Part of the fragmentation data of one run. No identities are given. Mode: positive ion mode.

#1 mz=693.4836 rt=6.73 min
107.9659 -> I=59
184.0663 -> I=82
197.0369 -> I=83
248.1231 -> I=52
264.2652 -> I=67
290.0385 -> I=62
307.2329 -> I=56
320.9741 -> I=67
401.2174 -> I=63
413.2820 -> I=61
421.8874 -> I=80
465.2440 -> I=87
477.2456 -> I=86
497.3038 -> I=49
506.7885 -> I=73
520.2776 -> I=54
522.7728 -> I=70
556.3680 -> I=56
574.2541 -> I=58
582.7313 -> I=51
582.7698 -> I=57
587.0728 -> I=49
598.8295 -> I=59
621.2285 -> I=56
655.6566 -> I=66
666.2220 -> I=61
691.9394 -> I=56
693.4845 -> I=999

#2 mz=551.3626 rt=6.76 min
111.0439 -> I=21
135.0037 -> I=29
200.1078 -> I=20
208.9966 -> I=18
255.1187 -> I=23
292.0961 -> I=19
292.8687 -> I=18
320.8457 -> I=18
321.2166 -> I=18
341.3045 -> I=30
355.6579 -> I=22
360.2781 -> I=19
365.9514 -> I=24
395.4857 -> I=19
424.4708 -> I=21
434.2275 -> I=18
436.8317 -> I=19
461.2683 -> I=38
461.5211 -> I=20
462.2802 -> I=20
466.1631 -> I=18
505.7899 -> I=22
507.5056 -> I=21
507.6671 -> I=25
512.3233 -> I=19
525.3105 -> I=19
548.3744 -> I=18
551.3622 -> I=999

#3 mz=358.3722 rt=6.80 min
106.0881 -> I=442
133.0958 -> I=107
144.9336 -> I=132
147.0015 -> I=142
159.0352 -> I=90
184.0825 -> I=168
216.9162 -> I=128
218.0756 -> I=101
237.0332 -> I=121
244.8798 -> I=96
247.8881 -> I=96
248.0887 -> I=92
269.9181 -> I=103
288.9177 -> I=92
291.8912 -> I=136
294.9124 -> I=90
296.8774 -> I=86
298.8972 -> I=90
308.9062 -> I=111
310.9242 -> I=159
313.3327 -> I=119
314.3448 -> I=92
315.9592 -> I=90
326.9778 -> I=105
339.2290 -> I=86
340.3618 -> I=377
341.3564 -> I=165
358.3708 -> I=999

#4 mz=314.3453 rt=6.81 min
84.9613 -> I=356
103.0760 -> I=339
140.0070 -> I=144
143.0851 -> I=258
157.0686 -> I=321
158.9349 -> I=287
162.9213 -> I=368
166.9005 -> I=253
168.9922 -> I=212
185.0152 -> I=344
224.9413 -> I=253
250.9589 -> I=356
252.9617 -> I=350
253.9256 -> I=339
260.9241 -> I=115
261.0495 -> I=276
261.8991 -> I=408
267.9305 -> I=258
272.8951 -> I=362
275.9216 -> I=207
276.9007 -> I=207
288.9143 -> I=276
296.3341 -> I=321
308.9132 -> I=212
314.3499 -> I=999

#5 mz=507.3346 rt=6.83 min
95.0842 -> I=117
120.0814 -> I=127
194.0591 -> I=109
218.0844 -> I=107
259.8675 -> I=115
308.8537 -> I=117
315.1920 -> I=107
340.2157 -> I=119
355.0952 -> I=117
357.8984 -> I=123
364.8748 -> I=150
368.8315 -> I=117
368.8965 -> I=129
370.9156 -> I=119
381.1860 -> I=117
387.8643 -> I=119
390.9001 -> I=138
391.8489 -> I=138
399.3778 -> I=131
402.8256 -> I=121
405.2298 -> I=125
415.7537 -> I=117
433.1872 -> I=109
436.7818 -> I=150
459.2110 -> I=121
462.2611 -> I=127
465.1367 -> I=117
507.3371 -> I=999

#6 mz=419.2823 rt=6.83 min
109.1000 -> I=201
123.0834 -> I=208
137.0183 -> I=159
142.0656 -> I=159
164.0231 -> I=234
219.1761 -> I=201
227.8550 -> I=162
229.0372 -> I=165
233.0879 -> I=182
263.1729 -> I=169
267.9696 -> I=172
274.8977 -> I=159
289.0361 -> I=182
293.1373 -> I=185
295.1961 -> I=159
296.8774 -> I=169
297.1415 -> I=191
298.1338 -> I=217
311.8514 -> I=169
317.0497 -> I=191
330.9064 -> I=159
338.9138 -> I=169
357.8833 -> I=165
373.1709 -> I=198
381.9140 -> I=169
388.3584 -> I=178
390.3572 -> I=246
419.2841 -> I=999

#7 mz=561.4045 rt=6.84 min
166.0942 -> I=237
213.0353 -> I=197
223.0321 -> I=355
258.1252 -> I=259
270.3272 -> I=245
271.3259 -> I=381
295.1175 -> I=215
298.3125 -> I=188
311.0225 -> I=223
318.2238 -> I=259
361.2079 -> I=197
370.8883 -> I=237
371.1475 -> I=175
382.8325 -> I=184
388.8919 -> I=197
390.8410 -> I=210
395.8340 -> I=202
400.2175 -> I=302
404.8693 -> I=254
452.5143 -> I=259
455.8225 -> I=215
457.8175 -> I=188
460.8245 -> I=232
478.3027 -> I=250
489.8272 -> I=184
515.2058 -> I=188
525.3469 -> I=223
561.4070 -> I=999

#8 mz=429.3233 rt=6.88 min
104.1065 -> I=87
104.1355 -> I=90
107.0867 -> I=98
156.1397 -> I=92
174.1520 -> I=259
192.8881 -> I=98
234.9542 -> I=133
236.9014 -> I=92
253.9503 -> I=84
254.9853 -> I=124
261.0302 -> I=101
261.1299 -> I=103
267.8947 -> I=92
293.9050 -> I=84
294.8372 -> I=105
294.8977 -> I=127
312.8714 -> I=109
312.9078 -> I=82
313.2975 -> I=116
316.8478 -> I=109
324.3288 -> I=176
325.3268 -> I=81
327.8997 -> I=109
344.6830 -> I=97
359.3871 -> I=103
371.2779 -> I=97
426.4083 -> I=82
429.3260 -> I=999

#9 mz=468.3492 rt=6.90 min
155.0127 -> I=360
156.1869 -> I=329
169.2044 -> I=335
173.0209 -> I=385
183.2140 -> I=397
200.2036 -> I=360
216.9749 -> I=316
290.3369 -> I=385
294.3204 -> I=999
306.9051 -> I=323
311.1910 -> I=335
322.3090 -> I=372
330.2065 -> I=354
339.9038 -> I=410
346.1182 -> I=335
346.2144 -> I=316
350.9184 -> I=348
354.8739 -> I=335
369.8604 -> I=354
372.2372 -> I=329
379.1770 -> I=335
379.2312 -> I=391
393.1935 -> I=379
395.0386 -> I=434
397.0347 -> I=385
397.1696 -> I=316
403.1753 -> I=354
416.1555 -> I=335

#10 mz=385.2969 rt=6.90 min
121.0648 -> I=344
134.9482 -> I=375
136.9298 -> I=296
176.9276 -> I=291
184.0744 -> I=264
207.0332 -> I=301
214.9189 -> I=275
217.1039 -> I=280
218.9022 -> I=280
244.1391 -> I=301
250.9431 -> I=328
267.0972 -> I=317
267.1701 -> I=317
268.9413 -> I=344
280.9460 -> I=317
285.1763 -> I=523
288.9143 -> I=291
299.9062 -> I=375
303.1892 -> I=587
304.1910 -> I=301
304.2542 -> I=270
321.2177 -> I=344
329.9028 -> I=301
334.9429 -> I=328
338.2217 -> I=270
339.2400 -> I=296
372.8864 -> I=312
385.2959 -> I=999

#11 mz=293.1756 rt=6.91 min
93.0728 -> I=236
112.9987 -> I=261
116.0035 -> I=253
118.9207 -> I=999
131.0237 -> I=261
134.9459 -> I=215
136.9326 -> I=658
137.9891 -> I=240
144.9288 -> I=253
154.9455 -> I=228
156.0924 -> I=207
160.9812 -> I=287
166.8851 -> I=228
174.9477 -> I=240
176.9435 -> I=211
184.1095 -> I=274
190.9661 -> I=261
192.9641 -> I=270
197.9851 -> I=207
201.0859 -> I=266
224.8876 -> I=240
229.1245 -> I=249
231.9984 -> I=223
240.9343 -> I=346
251.9151 -> I=211
257.9781 -> I=240
260.9048 -> I=270
269.9220 -> I=223

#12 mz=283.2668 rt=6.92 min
95.0474 -> I=250
98.9873 -> I=259
104.1192 -> I=235
105.0677 -> I=259
112.0866 -> I=283
118.9248 -> I=312
121.0993 -> I=312
126.0978 -> I=259
130.9986 -> I=269
135.1201 -> I=298
136.9337 -> I=999
138.9634 -> I=351
150.1526 -> I=317
153.1205 -> I=255
154.9507 -> I=279
174.9899 -> I=235
177.1686 -> I=327
180.9609 -> I=274
192.9572 -> I=557
200.8856 -> I=303
208.9391 -> I=245
222.9935 -> I=269
234.9389 -> I=250
236.9535 -> I=279
237.9318 -> I=293
251.9183 -> I=355
262.9372 -> I=283
270.9261 -> I=283

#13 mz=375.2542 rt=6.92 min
131.0078 -> I=411
163.0280 -> I=362
195.9044 -> I=556
197.9431 -> I=370
208.9103 -> I=370
211.1543 -> I=411
219.0612 -> I=395
235.1220 -> I=354
235.9314 -> I=435
252.9523 -> I=427
269.9148 -> I=516
276.8904 -> I=443
279.7497 -> I=387
286.8882 -> I=370
294.9053 -> I=999
295.9010 -> I=403
297.9036 -> I=403
300.9169 -> I=370
308.9167 -> I=419
312.8727 -> I=395
312.9123 -> I=693
313.9108 -> I=475
320.8671 -> I=516
330.9150 -> I=435
331.3431 -> I=459
357.2398 -> I=451
362.1466 -> I=379
373.1786 -> I=370

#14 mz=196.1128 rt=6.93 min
92.0561 -> I=234
98.9799 -> I=157
101.9496 -> I=421
103.0558 -> I=242
107.0806 -> I=123
113.9378 -> I=234
116.9335 -> I=60
118.9348 -> I=162
123.0172 -> I=153
128.0136 -> I=157
130.9986 -> I=157
134.9435 -> I=166
136.1229 -> I=268
138.9511 -> I=527
149.0111 -> I=234
152.9531 -> I=251
153.9515 -> I=115
155.0003 -> I=238
156.9644 -> I=489
158.0279 -> I=64
158.9675 -> I=204
160.9913 -> I=183
170.9642 -> I=191
174.9774 -> I=999
176.9752 -> I=196
187.0320 -> I=145

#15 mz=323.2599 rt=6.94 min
114.9235 -> I=430
118.9210 -> I=467
136.9361 -> I=411
145.0199 -> I=541
149.1301 -> I=598
163.1500 -> I=439
172.9581 -> I=579
174.9425 -> I=588
176.9567 -> I=364
180.8886 -> I=392
184.0771 -> I=458
186.2274 -> I=999
200.8856 -> I=756
213.0266 -> I=486
236.8842 -> I=588
242.8565 -> I=420
252.9206 -> I=411
254.9217 -> I=551
254.9440 -> I=373
260.8856 -> I=420
260.9145 -> I=560
269.9214 -> I=392
284.0267 -> I=560
289.9165 -> I=523
290.8797 -> I=504
290.9034 -> I=654
292.9232 -> I=430
317.1915 -> I=383

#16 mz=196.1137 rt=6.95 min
98.9794 -> I=204
100.9713 -> I=194
105.0371 -> I=222
112.0086 -> I=217
112.9944 -> I=254
120.9444 -> I=162
122.0346 -> I=245
125.9928 -> I=171
131.0009 -> I=559
133.9858 -> I=116
134.9482 -> I=268
135.0592 -> I=143
138.9536 -> I=809
139.9552 -> I=213
142.0182 -> I=194
143.9506 -> I=273
148.1063 -> I=291
152.9530 -> I=204
153.9540 -> I=227
156.9652 -> I=958
158.9750 -> I=204
163.9747 -> I=236
174.9749 -> I=999
179.9743 -> I=287
192.9600 -> I=338

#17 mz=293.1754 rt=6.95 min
117.9990 -> I=151
118.9209 -> I=649
122.9134 -> I=188
136.9325 -> I=999
154.9424 -> I=701
162.9848 -> I=142
167.9383 -> I=156
172.9538 -> I=266
174.9482 -> I=171
176.9090 -> I=148
180.9492 -> I=235
190.9613 -> I=151
192.9517 -> I=174
193.9687 -> I=194
194.9794 -> I=226
202.9444 -> I=182
205.1048 -> I=220
210.9646 -> I=298
233.9029 -> I=177
234.8962 -> I=148
237.9072 -> I=188
242.9092 -> I=177
243.9785 -> I=151
244.9576 -> I=165
249.9856 -> I=142
261.9249 -> I=153
268.9054 -> I=211
289.9165 -> I=145

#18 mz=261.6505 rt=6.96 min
125.9883 -> I=220
134.9435 -> I=234
140.9222 -> I=207
143.9959 -> I=216
161.1075 -> I=252
176.9276 -> I=211
182.9367 -> I=211
186.9504 -> I=225
198.9243 -> I=288
198.9630 -> I=266
200.9245 -> I=216
201.9278 -> I=387
201.9589 -> I=454
202.9029 -> I=239
202.9557 -> I=225
212.9248 -> I=279
214.9276 -> I=211
216.0934 -> I=230
218.9322 -> I=225
220.9357 -> I=211
229.9326 -> I=203
236.9494 -> I=999
237.9465 -> I=414
238.9244 -> I=266
255.9841 -> I=400
256.9530 -> I=207
257.9557 -> I=225
259.9638 -> I=320

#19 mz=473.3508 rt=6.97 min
134.9967 -> I=101
140.1413 -> I=105
150.0088 -> I=89
154.9384 -> I=73
156.9390 -> I=73
184.0744 -> I=103
208.0855 -> I=96
242.8782 -> I=87
264.0647 -> I=92
270.9163 -> I=80
278.0148 -> I=76
290.9034 -> I=76
321.2273 -> I=76
323.8364 -> I=123
351.1534 -> I=89
355.3877 -> I=110
358.9081 -> I=153
367.3615 -> I=76
369.1603 -> I=68
377.8102 -> I=69
394.1846 -> I=128
407.2194 -> I=100
408.8596 -> I=100
430.8500 -> I=89
434.8789 -> I=76
435.3604 -> I=114
436.8608 -> I=98
473.3510 -> I=999

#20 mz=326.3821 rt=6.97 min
109.1000 -> I=115
140.9175 -> I=106
147.1173 -> I=99
158.9273 -> I=108
186.2224 -> I=704
187.2172 -> I=196
198.9103 -> I=122
209.0541 -> I=99
219.9547 -> I=106
222.9429 -> I=132
225.9185 -> I=130
238.9736 -> I=104
244.9192 -> I=221
252.9459 -> I=115
259.9159 -> I=137
260.8952 -> I=125
262.9362 -> I=115
263.9062 -> I=99
265.1492 -> I=99
272.9182 -> I=120
280.9419 -> I=104
282.9210 -> I=118
288.9042 -> I=118
290.8967 -> I=111
296.1509 -> I=113
296.9015 -> I=130
299.8097 -> I=144
326.3851 -> I=999

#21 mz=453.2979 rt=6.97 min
144.0771 -> I=125
217.1068 -> I=135
234.9603 -> I=122
241.9858 -> I=130
265.1395 -> I=177
295.0081 -> I=177
295.1961 -> I=157
310.9137 -> I=127
319.2115 -> I=127
321.2059 -> I=137
323.2350 -> I=162
341.2002 -> I=155
359.2398 -> I=125
362.8590 -> I=130
375.1958 -> I=127
381.8168 -> I=130
384.8835 -> I=125
385.2818 -> I=182
388.9039 -> I=125
391.2149 -> I=130
392.8187 -> I=127
404.8052 -> I=150
412.9301 -> I=142
414.2730 -> I=145
418.3386 -> I=157
434.8664 -> I=157
445.1610 -> I=155
453.3002 -> I=999

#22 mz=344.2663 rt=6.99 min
109.1021 -> I=514
137.0067 -> I=533
141.0403 -> I=742
165.1695 -> I=495
173.0837 -> I=571
184.0759 -> I=552
184.9584 -> I=619
197.0537 -> I=476
203.9720 -> I=495
217.0599 -> I=495
232.9299 -> I=714
236.9841 -> I=466
240.2697 -> I=999
241.2735 -> I=951
248.9452 -> I=619
252.2726 -> I=619
252.9387 -> I=561
260.9048 -> I=666
264.9321 -> I=476
265.9146 -> I=657
278.9016 -> I=657
282.9176 -> I=523
282.9410 -> I=495
285.0910 -> I=571
290.8967 -> I=609
298.2596 -> I=894
299.9062 -> I=504
312.9454 -> I=514

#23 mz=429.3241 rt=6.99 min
118.9240 -> I=88
125.0029 -> I=77
158.9662 -> I=80
161.1378 -> I=91
162.9467 -> I=77
174.1537 -> I=91
231.2714 -> I=79
260.8984 -> I=98
292.9130 -> I=77
299.9062 -> I=85
304.2993 -> I=101
311.2974 -> I=361
312.3108 -> I=82
314.8883 -> I=79
318.8881 -> I=83
321.1345 -> I=77
325.1521 -> I=91
326.9382 -> I=107
329.0178 -> I=100
337.6583 -> I=119
338.1778 -> I=77
350.8812 -> I=77
357.8494 -> I=77
376.2837 -> I=85
388.9037 -> I=88
410.3499 -> I=91
426.8482 -> I=107
429.3229 -> I=999

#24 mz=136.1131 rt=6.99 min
91.0506 -> I=97
97.9564 -> I=187
106.0689 -> I=149
108.0044 -> I=119
115.9135 -> I=179
115.9685 -> I=200
116.9331 -> I=179
120.0799 -> I=171
121.0907 -> I=512
122.0940 -> I=114
124.9750 -> I=347
125.9705 -> I=149
133.9812 -> I=141
134.1079 -> I=49
136.1108 -> I=999

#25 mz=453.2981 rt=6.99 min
177.1156 -> I=179
184.0933 -> I=170
209.1174 -> I=162
261.2393 -> I=156
283.9764 -> I=216
323.2386 -> I=167
326.2800 -> I=162
330.8796 -> I=255
331.8505 -> I=145
336.9273 -> I=148
337.8814 -> I=156
340.8915 -> I=193
348.3247 -> I=156
352.8074 -> I=165
353.8923 -> I=167
354.1919 -> I=165
359.1909 -> I=156
360.2516 -> I=167
370.8759 -> I=150
385.2851 -> I=165
389.8698 -> I=165
389.9052 -> I=446
394.8013 -> I=148
407.3519 -> I=167
412.7158 -> I=159
426.3179 -> I=187
428.2103 -> I=153
453.2979 -> I=999

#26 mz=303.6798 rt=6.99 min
114.0632 -> I=771
143.0327 -> I=670
158.0354 -> I=999
169.9379 -> I=898
181.0465 -> I=873
192.9600 -> I=746
200.1304 -> I=898
200.9392 -> I=645
203.2195 -> I=771
211.9793 -> I=696
212.9191 -> I=658
214.9043 -> I=683
237.9963 -> I=645
241.1104 -> I=645
246.8958 -> I=619
246.9239 -> I=683
250.0171 -> I=632
250.9085 -> I=860
256.0081 -> I=734
261.9142 -> I=936
262.9302 -> I=999
263.9321 -> I=721
270.9294 -> I=986
280.9327 -> I=734
284.1609 -> I=734
285.0742 -> I=734
296.0585 -> I=911
299.9096 -> I=873

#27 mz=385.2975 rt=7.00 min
104.1172 -> I=106
143.0351 -> I=106
162.9532 -> I=127
180.9547 -> I=145
184.0447 -> I=160
185.0233 -> I=102
193.0872 -> I=94
242.9217 -> I=84
262.1729 -> I=119
272.0082 -> I=113
272.9412 -> I=100
275.1353 -> I=111
278.8617 -> I=102
282.8908 -> I=117
290.8457 -> I=80
291.1615 -> I=133
292.9096 -> I=98
298.8937 -> I=92
301.9327 -> I=78
308.8747 -> I=96
322.8845 -> I=121
324.3416 -> I=135
330.1270 -> I=127
330.9230 -> I=84
358.8704 -> I=80
364.8672 -> I=121
366.2485 -> I=80
385.2975 -> I=999

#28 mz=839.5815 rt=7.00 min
145.0103 -> I=126
146.9749 -> I=92
214.0852 -> I=190
290.0080 -> I=164
341.1855 -> I=111
351.2578 -> I=164
383.2687 -> I=130
405.1617 -> I=101
450.2902 -> I=174
462.2611 -> I=101
490.2590 -> I=202
505.3425 -> I=95
560.1581 -> I=92
598.7371 -> I=164
630.7090 -> I=98
652.6331 -> I=123
653.5180 -> I=133
676.7270 -> I=101
687.1889 -> I=98
701.1996 -> I=123
703.3356 -> I=95
706.7282 -> I=123
773.5516 -> I=95
791.2258 -> I=142
806.2546 -> I=130
808.0300 -> I=152
837.4907 -> I=107
839.5806 -> I=999

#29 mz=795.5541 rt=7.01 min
110.8553 -> I=83
129.1103 -> I=137
133.0889 -> I=92
158.1105 -> I=111
184.0750 -> I=236
195.0084 -> I=89
218.9434 -> I=87
221.1517 -> I=116
397.2330 -> I=83
422.8732 -> I=70
495.2555 -> I=70
530.0101 -> I=70
586.7643 -> I=72
607.5593 -> I=78
610.4963 -> I=96
653.5638 -> I=111
654.5502 -> I=96
655.5801 -> I=74
659.7806 -> I=140
664.1330 -> I=107
670.7708 -> I=115
675.2936 -> I=74
700.4568 -> I=70
729.7207 -> I=68
744.6940 -> I=70
791.0634 -> I=81
793.5619 -> I=87
795.5530 -> I=999

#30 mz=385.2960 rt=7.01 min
121.0670 -> I=116
163.0178 -> I=157
184.0744 -> I=146
198.9749 -> I=162
211.9735 -> I=89
220.9890 -> I=154
228.9137 -> I=89
250.2543 -> I=127
258.8867 -> I=138
260.8856 -> I=103
272.9214 -> I=122
278.8922 -> I=157
283.1051 -> I=119
285.1783 -> I=122
290.9034 -> I=132
297.9037 -> I=127
315.9097 -> I=159
320.3255 -> I=127
321.2130 -> I=140
346.2589 -> I=146
349.2800 -> I=111
350.8401 -> I=103
355.2189 -> I=95
355.2714 -> I=127
356.8788 -> I=97
369.1947 -> I=127
371.2434 -> I=116
385.2977 -> I=999

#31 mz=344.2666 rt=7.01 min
104.1172 -> I=348
106.0861 -> I=279
111.1194 -> I=335
139.0291 -> I=397
184.0771 -> I=341
194.8945 -> I=379
206.8672 -> I=391
212.0662 -> I=285
225.0846 -> I=310
234.8749 -> I=372
240.2749 -> I=999
241.2712 -> I=341
241.8805 -> I=341
245.8774 -> I=440
250.2482 -> I=329
252.9523 -> I=329
254.8772 -> I=410
255.9077 -> I=385
256.9562 -> I=279
258.9027 -> I=285
280.1393 -> I=385
280.8693 -> I=292
283.1631 -> I=360
283.2692 -> I=273
298.2595 -> I=459
299.2543 -> I=335
323.8866 -> I=410
332.9281 -> I=273

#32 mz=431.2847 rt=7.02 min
188.1141 -> I=230
193.0706 -> I=217
207.1106 -> I=234
225.0697 -> I=222
226.9589 -> I=276
228.9107 -> I=217
251.1796 -> I=284
260.9177 -> I=313
274.9010 -> I=259
294.9031 -> I=247
304.2472 -> I=330
311.2954 -> I=815
312.3062 -> I=585
312.9116 -> I=276
313.1989 -> I=242
314.8812 -> I=301
332.8555 -> I=234
339.7974 -> I=259
361.1399 -> I=318
364.2566 -> I=339
364.8634 -> I=230
370.8876 -> I=222
392.8660 -> I=251
408.9038 -> I=251
411.7742 -> I=251
424.3765 -> I=255
429.3213 -> I=999
431.2833 -> I=355

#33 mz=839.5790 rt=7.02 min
104.1050 -> I=884
124.9985 -> I=781
130.0528 -> I=615
141.1680 -> I=679
158.9600 -> I=884
184.0779 -> I=640
390.1725 -> I=423
401.2135 -> I=423
423.2907 -> I=538
475.2695 -> I=717
488.8477 -> I=384
553.2180 -> I=371
577.6356 -> I=359
600.7402 -> I=423
651.5353 -> I=551
656.7170 -> I=410
663.5638 -> I=474
700.6938 -> I=384
722.2242 -> I=384
739.7816 -> I=692
745.2861 -> I=461
752.5078 -> I=384
774.7864 -> I=781
778.2803 -> I=500
784.7007 -> I=628
821.4533 -> I=807
837.6635 -> I=371
839.5842 -> I=999

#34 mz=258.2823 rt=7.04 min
140.0353 -> I=264
143.0470 -> I=343
145.1038 -> I=374
176.9408 -> I=270
193.1591 -> I=86
195.9489 -> I=159
198.9233 -> I=349
198.9805 -> I=37
200.9274 -> I=282
204.9225 -> I=386
208.9247 -> I=362
212.9191 -> I=270
216.9277 -> I=650
217.9345 -> I=300
218.9408 -> I=411
230.9356 -> I=600
232.9451 -> I=405
234.9420 -> I=533
235.9495 -> I=245
236.9490 -> I=680
240.0393 -> I=386
252.9473 -> I=999
254.9603 -> I=343

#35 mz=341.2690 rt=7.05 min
95.0869 -> I=306
97.0995 -> I=260
105.0025 -> I=269
107.0888 -> I=274
109.1007 -> I=470
113.1066 -> I=274
136.9321 -> I=233
138.0663 -> I=278
140.9671 -> I=224
148.9309 -> I=260
173.1361 -> I=224
180.9528 -> I=246
209.0541 -> I=255
209.1693 -> I=310
224.9115 -> I=292
240.2693 -> I=999
246.9114 -> I=228
252.2722 -> I=547
252.9143 -> I=242
254.8741 -> I=246
255.0329 -> I=301
262.8967 -> I=265
281.9209 -> I=287
290.8967 -> I=274
298.2585 -> I=917
311.9111 -> I=224
321.1167 -> I=260
341.2701 -> I=237

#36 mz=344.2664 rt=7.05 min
95.0881 -> I=285
100.0276 -> I=145
101.0424 -> I=147
105.0016 -> I=160
109.1021 -> I=170
123.1187 -> I=150
125.0046 -> I=145
163.9925 -> I=145
170.9486 -> I=147
226.8857 -> I=150
232.8601 -> I=142
232.9147 -> I=145
236.9198 -> I=152
239.2598 -> I=142
240.2716 -> I=999
241.2757 -> I=372
244.9197 -> I=175
252.2679 -> I=245
255.9013 -> I=147
261.8218 -> I=147
264.2717 -> I=157
270.8871 -> I=170
281.2369 -> I=250
286.9036 -> I=152
290.1199 -> I=170
298.2608 -> I=400
299.2648 -> I=467
344.2668 -> I=350

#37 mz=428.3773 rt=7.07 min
109.0979 -> I=305
124.9985 -> I=363
137.1278 -> I=344
154.9408 -> I=350
162.1120 -> I=312
181.0867 -> I=337
228.9920 -> I=407
258.0484 -> I=407
264.2741 -> I=668
269.2809 -> I=318
275.8951 -> I=369
292.3002 -> I=299
310.9207 -> I=337
311.2992 -> I=999
313.2729 -> I=344
315.1320 -> I=324
319.2187 -> I=369
322.2125 -> I=305
336.2262 -> I=394
337.2342 -> I=369
339.8634 -> I=388
346.8961 -> I=388
349.2242 -> I=331
356.4165 -> I=331
369.3103 -> I=439
370.3007 -> I=331
385.0045 -> I=331
386.3647 -> I=445

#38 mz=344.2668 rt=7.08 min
95.0892 -> I=373
101.0414 -> I=362
114.0504 -> I=304
116.0541 -> I=833
117.0562 -> I=293
120.0203 -> I=339
125.0007 -> I=287
143.0232 -> I=327
144.0819 -> I=373
145.0367 -> I=316
159.0553 -> I=281
186.9531 -> I=373
198.1055 -> I=402
206.0893 -> I=310
210.9779 -> I=321
221.2198 -> I=310
224.9115 -> I=276
240.2695 -> I=999
241.2729 -> I=477
243.8624 -> I=442
250.2475 -> I=281
265.2756 -> I=258
272.8918 -> I=293
294.9432 -> I=385
298.2602 -> I=517
299.2620 -> I=281
304.9315 -> I=333
344.2678 -> I=454

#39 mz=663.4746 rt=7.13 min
134.0918 -> I=113
185.0667 -> I=120
220.1791 -> I=117
240.9251 -> I=110
322.3518 -> I=182
330.8832 -> I=97
337.1611 -> I=99
349.2762 -> I=90
354.8777 -> I=150
365.1410 -> I=120
381.2998 -> I=127
447.0779 -> I=134
462.2953 -> I=76
479.7881 -> I=150
496.8290 -> I=74
513.2066 -> I=87
514.8987 -> I=99
515.2148 -> I=136
531.3717 -> I=87
552.7360 -> I=81
580.7585 -> I=76
580.8256 -> I=97
597.7440 -> I=90
598.7419 -> I=140
601.3208 -> I=104
641.4150 -> I=74
661.3356 -> I=106
663.4755 -> I=999

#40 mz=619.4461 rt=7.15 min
170.0650 -> I=56
171.0787 -> I=56
183.1494 -> I=60
195.0585 -> I=59
226.9606 -> I=68
236.1057 -> I=55
289.1613 -> I=52
302.2025 -> I=52
339.2840 -> I=53
351.2541 -> I=58
353.9709 -> I=66
399.0836 -> I=51
452.8573 -> I=75
453.8277 -> I=60
455.9543 -> I=51
456.7833 -> I=54
476.8501 -> I=53
498.7739 -> I=52
524.8225 -> I=61
527.1960 -> I=69
536.7621 -> I=67
540.0198 -> I=52
543.2042 -> I=53
558.0180 -> I=54
575.2560 -> I=59
616.1545 -> I=55
616.1891 -> I=55
619.4451 -> I=999

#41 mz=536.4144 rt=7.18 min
104.1084 -> I=999
105.1106 -> I=120
124.9999 -> I=199
125.9347 -> I=111
152.9992 -> I=143
166.0654 -> I=109
181.0921 -> I=130
184.0742 -> I=712
316.0123 -> I=99
318.1422 -> I=103
326.8698 -> I=103
341.3105 -> I=115
346.0145 -> I=115
352.9420 -> I=109
376.8592 -> I=103
381.2881 -> I=130
389.0529 -> I=111
399.7916 -> I=153
399.8672 -> I=118
406.8459 -> I=120
422.8732 -> I=180
455.7715 -> I=97
478.1374 -> I=99
480.2677 -> I=113
511.0808 -> I=97
533.3911 -> I=118
534.4022 -> I=160
536.4167 -> I=426

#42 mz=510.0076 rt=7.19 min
104.1091 -> I=606
133.0880 -> I=999
158.9675 -> I=444
163.0763 -> I=546
195.1224 -> I=435
211.0964 -> I=478
293.9460 -> I=572
309.1902 -> I=427
313.2729 -> I=427
327.1988 -> I=845
336.1971 -> I=495
356.2587 -> I=546
364.2630 -> I=495
388.9013 -> I=478
398.0347 -> I=418
412.8168 -> I=444
434.1902 -> I=435
439.2976 -> I=452
449.8049 -> I=427
455.8140 -> I=572
467.1520 -> I=427
469.3181 -> I=512
473.8864 -> I=452
475.0309 -> I=461
479.8448 -> I=469
481.2670 -> I=461
490.4352 -> I=495
508.3776 -> I=717

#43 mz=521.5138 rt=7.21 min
105.1126 -> I=328
177.1712 -> I=328
184.0690 -> I=317
325.1342 -> I=338
365.3730 -> I=307
366.3704 -> I=349
396.6977 -> I=275
435.4850 -> I=280
442.4799 -> I=275
444.4895 -> I=380
448.8934 -> I=534
454.8602 -> I=307
459.1428 -> I=344
460.5042 -> I=291
467.2638 -> I=301
473.8344 -> I=322
479.2172 -> I=270
480.5120 -> I=380
482.4859 -> I=296
485.1826 -> I=328
492.3720 -> I=275
497.3038 -> I=307
500.3409 -> I=307
507.4967 -> I=317
507.9855 -> I=328
517.0098 -> I=296
518.3569 -> I=619
519.3660 -> I=999

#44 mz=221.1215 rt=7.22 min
93.0747 -> I=310
104.0563 -> I=305
105.0706 -> I=475
112.9916 -> I=443
116.9378 -> I=342
117.0742 -> I=289
117.0802 -> I=342
119.0868 -> I=320
120.9947 -> I=320
123.0414 -> I=347
131.0033 -> I=999
134.0780 -> I=337
134.9437 -> I=556
134.9944 -> I=320
138.0686 -> I=326
141.9376 -> I=315
143.9744 -> I=283
149.0118 -> I=374
157.0936 -> I=315
158.9700 -> I=465
167.0214 -> I=294
170.9707 -> I=561
175.9600 -> I=331
180.9451 -> I=305
193.9482 -> I=438
194.9112 -> I=320
209.0426 -> I=342
218.9729 -> I=347

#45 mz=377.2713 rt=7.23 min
97.1034 -> I=523
104.1111 -> I=365
125.0185 -> I=358
145.1014 -> I=393
179.0703 -> I=455
187.1532 -> I=758
206.0493 -> I=455
213.1689 -> I=448
245.2318 -> I=482
252.9491 -> I=351
258.8835 -> I=655
269.2384 -> I=572
272.8393 -> I=365
276.8985 -> I=820
280.8893 -> I=475
287.2389 -> I=379
292.9144 -> I=413
294.9047 -> I=558
309.9039 -> I=379
310.1737 -> I=475
310.9383 -> I=517
312.9145 -> I=999
317.2021 -> I=393
318.1422 -> I=441
330.9236 -> I=572
336.8725 -> I=469
353.9410 -> I=386
356.8788 -> I=358

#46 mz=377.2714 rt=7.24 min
105.0745 -> I=753
107.0682 -> I=377
109.1034 -> I=606
157.1011 -> I=410
175.1494 -> I=581
185.1317 -> I=418
241.0672 -> I=442
241.8589 -> I=532
258.8841 -> I=532
260.8759 -> I=410
260.9131 -> I=434
276.8886 -> I=467
281.0761 -> I=516
290.9001 -> I=540
292.9134 -> I=590
293.1856 -> I=516
294.9046 -> I=770
295.8976 -> I=467
304.9141 -> I=459
308.8922 -> I=401
311.9287 -> I=450
312.9171 -> I=999
313.9108 -> I=442
321.2130 -> I=459
330.9259 -> I=516
331.9049 -> I=434
332.2422 -> I=459
337.2306 -> I=418

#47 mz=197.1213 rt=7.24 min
98.9814 -> I=184
111.0817 -> I=158
112.9942 -> I=169
116.9292 -> I=198
116.9894 -> I=173
118.9457 -> I=202
119.9920 -> I=209
122.9443 -> I=235
131.0031 -> I=206
134.9446 -> I=209
138.0944 -> I=261
138.9545 -> I=287
140.0164 -> I=187
140.9561 -> I=389
141.0640 -> I=235
152.9530 -> I=209
156.9628 -> I=999
157.9604 -> I=165
158.9704 -> I=433
164.9675 -> I=250
165.9403 -> I=202
167.0221 -> I=195
168.9638 -> I=250
174.9754 -> I=808
175.9785 -> I=195
176.9813 -> I=415
180.0037 -> I=250
194.9916 -> I=202

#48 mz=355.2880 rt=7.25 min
95.0881 -> I=390
99.0784 -> I=390
107.0856 -> I=410
111.1215 -> I=376
112.0255 -> I=472
119.0868 -> I=363
120.0901 -> I=500
121.1032 -> I=363
149.1374 -> I=356
161.1354 -> I=445
163.1525 -> I=465
175.1517 -> I=417
177.1659 -> I=390
184.0767 -> I=417
209.0800 -> I=390
214.9335 -> I=431
219.2086 -> I=397
230.1197 -> I=397
240.9405 -> I=493
246.2301 -> I=431
248.9586 -> I=520
251.1323 -> I=417
252.9174 -> I=424
263.2568 -> I=397
290.8933 -> I=459
294.9079 -> I=609
299.8993 -> I=486
355.2879 -> I=999

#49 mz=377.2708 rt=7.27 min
93.0747 -> I=280
107.0886 -> I=259
117.0713 -> I=232
121.0648 -> I=294
131.0873 -> I=250
133.0935 -> I=337
144.0939 -> I=337
145.1005 -> I=254
159.1156 -> I=232
161.1353 -> I=285
171.1152 -> I=276
198.9243 -> I=250
201.0831 -> I=315
228.1255 -> I=241
233.1244 -> I=232
252.8795 -> I=298
258.8822 -> I=359
260.9241 -> I=276
264.2653 -> I=259
267.1981 -> I=228
270.9196 -> I=298
276.8960 -> I=565
277.8854 -> I=381
287.2279 -> I=241
291.8887 -> I=302
294.9012 -> I=999
312.9117 -> I=486
330.9266 -> I=355

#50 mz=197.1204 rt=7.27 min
95.0901 -> I=271
107.0806 -> I=93
121.0341 -> I=217
121.0779 -> I=225
122.9509 -> I=166
129.0764 -> I=194
131.0055 -> I=209
134.9470 -> I=190
138.9508 -> I=333
140.9591 -> I=263
149.0111 -> I=240
150.9536 -> I=112
151.0832 -> I=240
152.9535 -> I=205
154.9631 -> I=135
156.9656 -> I=801
157.9629 -> I=407
158.9704 -> I=376
161.0116 -> I=182
167.0394 -> I=178
170.9628 -> I=376
174.9739 -> I=999
175.9726 -> I=263
176.9865 -> I=399
179.9503 -> I=294
194.9140 -> I=418

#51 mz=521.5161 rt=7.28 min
130.1572 -> I=395
184.0705 -> I=495
213.0063 -> I=386
270.9883 -> I=386
286.1000 -> I=529
339.2905 -> I=999
343.2079 -> I=420
363.8681 -> I=411
364.2630 -> I=848
386.2395 -> I=520
395.4818 -> I=470
405.2418 -> I=378
418.2464 -> I=479
424.4790 -> I=445
434.8374 -> I=437
438.8431 -> I=529
440.8090 -> I=403
442.0006 -> I=470
442.4861 -> I=529
444.9759 -> I=395
449.7793 -> I=512
451.4904 -> I=730
452.2730 -> I=420
454.0354 -> I=571
474.2634 -> I=437
507.4954 -> I=529
519.3838 -> I=445
519.8375 -> I=395

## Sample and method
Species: Homo sapiens
Acquired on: maXis
Sample: extract: ethyl acetate then methanol; clinical group: cystic fibrosis; material: sputum; method: Bruker maXis qTOF, positive mode, LC-MS/MS
Dataset: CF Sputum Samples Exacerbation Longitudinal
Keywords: cystic fibrosis, sputum
